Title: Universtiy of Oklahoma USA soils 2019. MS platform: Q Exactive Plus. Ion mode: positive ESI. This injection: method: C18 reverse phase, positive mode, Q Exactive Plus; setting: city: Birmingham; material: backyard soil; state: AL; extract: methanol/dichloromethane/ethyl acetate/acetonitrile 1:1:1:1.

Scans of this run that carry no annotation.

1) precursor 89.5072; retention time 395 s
m=61.0291 h=12, m=72.0448 h=20, m=72.0814 h=100

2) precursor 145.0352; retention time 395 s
m=60.9871 h=4, m=62.9297 h=13, m=78.9976 h=7, m=97.0080 h=14, m=121.9661 h=26, m=122.0193 h=100, m=145.0351 h=23

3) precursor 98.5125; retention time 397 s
m=56.9655 h=100, m=57.0455 h=5, m=70.0656 h=5

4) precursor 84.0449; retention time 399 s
m=56.0502 h=18, m=84.0448 h=100

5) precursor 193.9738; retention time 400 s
m=58.0658 h=27, m=107.0493 h=17, m=135.0439 h=100

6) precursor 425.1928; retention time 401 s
m=75.9781 h=4, m=90.9769 h=10, m=216.0757 h=38, m=216.8563 h=5, m=217.0818 h=6, m=220.9346 h=4, m=231.0984 h=5, m=288.9218 h=6, m=306.8592 h=5, m=354.7490 h=5, m=425.1918 h=100

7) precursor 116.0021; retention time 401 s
m=56.9654 h=4, m=70.0657 h=100, m=74.0241 h=5, m=88.0759 h=5

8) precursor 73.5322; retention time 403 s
m=56.0502 h=100, m=57.0342 h=27, m=59.4817 h=14, m=61.0797 h=14, m=66.0481 h=16

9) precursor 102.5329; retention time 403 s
m=56.9655 h=100, m=70.0132 h=5, m=79.0183 h=43, m=88.0233 h=12

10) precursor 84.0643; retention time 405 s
m=56.0502 h=100

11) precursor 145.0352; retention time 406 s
m=62.9297 h=17, m=78.9975 h=6, m=97.0078 h=14, m=103.9556 h=7, m=104.0091 h=5, m=121.9663 h=46, m=122.0193 h=100, m=145.0352 h=24

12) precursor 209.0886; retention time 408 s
m=56.9655 h=7, m=84.9601 h=100, m=85.9636 h=16, m=102.9703 h=13, m=125.9860 h=14, m=126.9897 h=8, m=143.9965 h=15, m=145.0001 h=10, m=178.0983 h=9, m=181.0853 h=15, m=194.0932 h=10

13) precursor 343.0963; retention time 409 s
m=56.9655 h=59, m=105.0339 h=7, m=129.0222 h=13, m=131.0382 h=17, m=147.0327 h=9, m=149.0483 h=39, m=163.0753 h=5, m=167.0591 h=5, m=172.0642 h=8, m=179.0017 h=6, m=181.0172 h=8, m=197.0119 h=29, m=215.0222 h=9, m=220.0280 h=6, m=235.0633 h=14, m=253.0742 h=72, m=261.0428 h=7, m=271.0848 h=29, m=276.0901 h=19, m=279.0533 h=58, m=294.1013 h=6, m=297.0640 h=100, m=302.0692 h=27, m=315.0754 h=5, m=320.0797 h=19, m=343.0977 h=4

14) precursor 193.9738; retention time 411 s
m=58.0658 h=27, m=107.0494 h=22, m=135.0440 h=100

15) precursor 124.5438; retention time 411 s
m=83.0608 h=100, m=84.0448 h=15, m=84.0560 h=18, m=107.0608 h=29

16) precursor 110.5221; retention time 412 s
m=56.9655 h=12, m=60.0451 h=6, m=69.0452 h=5, m=72.9375 h=6, m=77.9992 h=13, m=87.0044 h=100, m=88.0046 h=23, m=88.0235 h=11, m=90.9482 h=6, m=96.0097 h=13, m=97.0098 h=9, m=99.0139 h=7

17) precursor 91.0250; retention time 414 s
m=54.8714 h=35, m=63.8415 h=42, m=70.2972 h=91, m=70.3010 h=100, m=80.7633 h=33

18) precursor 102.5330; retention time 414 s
m=56.9655 h=100, m=70.0131 h=13, m=79.0184 h=36, m=88.0235 h=28

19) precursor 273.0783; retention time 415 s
m=84.9600 h=6, m=91.0542 h=1, m=117.0574 h=1, m=147.0433 h=1, m=184.0650 h=3, m=189.0570 h=1, m=194.9281 h=1, m=197.0543 h=2, m=198.0626 h=15, m=203.9339 h=2, m=212.0594 h=5, m=217.9310 h=2, m=221.0725 h=1, m=227.0725 h=1, m=230.0786 h=1, m=235.0696 h=9, m=236.0773 h=6, m=237.0685 h=1, m=241.0677 h=1, m=244.0753 h=4, m=245.0829 h=2, m=249.0678 h=4, m=250.0744 h=6, m=255.1729 h=3, m=258.0734 h=2, m=259.0799 h=22, m=268.8784 h=1, m=273.0776 h=100

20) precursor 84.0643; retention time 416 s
m=56.0502 h=100

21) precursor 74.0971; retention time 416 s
m=56.0502 h=15, m=57.0342 h=7, m=57.0706 h=2, m=70.5574 h=4, m=74.0970 h=100

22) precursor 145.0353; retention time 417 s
m=62.9297 h=27, m=78.9975 h=5, m=84.9600 h=5, m=97.0078 h=13, m=103.9558 h=7, m=104.0090 h=4, m=121.9663 h=61, m=122.0193 h=100, m=145.0353 h=24

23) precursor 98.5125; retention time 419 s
m=56.9655 h=100, m=57.0454 h=7

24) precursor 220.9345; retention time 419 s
m=56.9655 h=10, m=57.0707 h=16, m=90.9770 h=100, m=174.9853 h=13, m=198.0003 h=10

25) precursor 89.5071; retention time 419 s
m=61.0291 h=13, m=72.0451 h=12, m=72.0813 h=100

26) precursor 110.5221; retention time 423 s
m=56.9655 h=9, m=69.0453 h=8, m=72.9376 h=7, m=77.9992 h=9, m=87.0044 h=100, m=88.0045 h=26, m=88.0235 h=8, m=90.9481 h=6, m=96.0095 h=12, m=97.0100 h=11, m=99.0139 h=6

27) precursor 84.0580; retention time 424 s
m=56.0502 h=74, m=67.0552 h=3, m=84.0559 h=100

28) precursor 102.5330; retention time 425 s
m=56.9655 h=100, m=70.0132 h=8, m=79.0183 h=42, m=88.0235 h=19

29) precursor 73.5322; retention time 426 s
m=56.0502 h=100, m=56.0582 h=15, m=57.0342 h=29

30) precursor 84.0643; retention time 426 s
m=55.9677 h=4, m=56.0502 h=100

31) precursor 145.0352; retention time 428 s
m=62.9297 h=46, m=78.9976 h=4, m=84.9602 h=9, m=97.0081 h=11, m=103.9560 h=10, m=121.9662 h=100, m=122.0193 h=100, m=145.0350 h=25

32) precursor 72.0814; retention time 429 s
m=55.0185 h=2, m=55.0550 h=38, m=57.0580 h=10, m=72.0813 h=100

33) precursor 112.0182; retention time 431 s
m=56.9655 h=25, m=61.0404 h=8, m=68.0081 h=12, m=77.0133 h=46, m=86.0184 h=12, m=89.0023 h=100, m=95.0240 h=9, m=98.0074 h=71, m=100.0139 h=6, m=112.0176 h=11

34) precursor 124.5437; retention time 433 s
m=83.0608 h=100, m=84.0448 h=15, m=84.0560 h=23, m=107.0605 h=29

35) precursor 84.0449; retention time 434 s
m=56.0502 h=22, m=84.0448 h=100

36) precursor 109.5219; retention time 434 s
m=69.0453 h=4, m=72.9375 h=5, m=77.9992 h=11, m=87.0044 h=100, m=96.0096 h=12

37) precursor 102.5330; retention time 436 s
m=56.9655 h=100, m=70.0131 h=10, m=79.0184 h=37, m=88.0237 h=14

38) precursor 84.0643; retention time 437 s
m=56.0502 h=100

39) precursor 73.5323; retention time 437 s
m=50.6747 h=15, m=56.0502 h=100, m=57.0341 h=37

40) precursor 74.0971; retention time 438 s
m=56.0502 h=12, m=57.0342 h=6, m=57.0705 h=1, m=62.0946 h=1, m=70.1600 h=5, m=74.0970 h=100

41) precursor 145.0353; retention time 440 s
m=62.9297 h=43, m=103.9558 h=13, m=121.9662 h=100, m=122.0193 h=68, m=145.0356 h=15

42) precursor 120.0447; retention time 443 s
m=102.0916 h=100, m=120.0448 h=10

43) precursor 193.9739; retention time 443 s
m=58.0658 h=25, m=107.0494 h=18, m=135.0440 h=100

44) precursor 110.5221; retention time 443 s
m=56.9654 h=6, m=69.0453 h=6, m=72.9376 h=6, m=77.9993 h=11, m=87.0044 h=100, m=88.0046 h=23, m=88.0234 h=4, m=90.9483 h=5, m=96.0096 h=13, m=97.0098 h=15, m=99.0139 h=7

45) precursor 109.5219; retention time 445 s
m=69.0452 h=4, m=72.9376 h=6, m=77.9992 h=14, m=86.0067 h=5, m=87.0044 h=100, m=96.0097 h=14, m=98.0139 h=4

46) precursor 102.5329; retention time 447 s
m=56.9655 h=100, m=70.0131 h=16, m=79.0183 h=45, m=88.0235 h=20

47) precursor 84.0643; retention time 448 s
m=56.0502 h=100, m=80.0721 h=6

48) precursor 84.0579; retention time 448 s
m=56.0502 h=64, m=84.0559 h=100

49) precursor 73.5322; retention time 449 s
m=53.0899 h=14, m=56.0502 h=100, m=57.0343 h=25, m=69.6565 h=37, m=69.6606 h=100, m=71.0593 h=13

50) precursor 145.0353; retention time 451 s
m=62.9297 h=44, m=103.9557 h=12, m=121.9662 h=100, m=122.0192 h=34, m=145.0351 h=10

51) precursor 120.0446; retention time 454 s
m=92.0498 h=7, m=102.0915 h=100
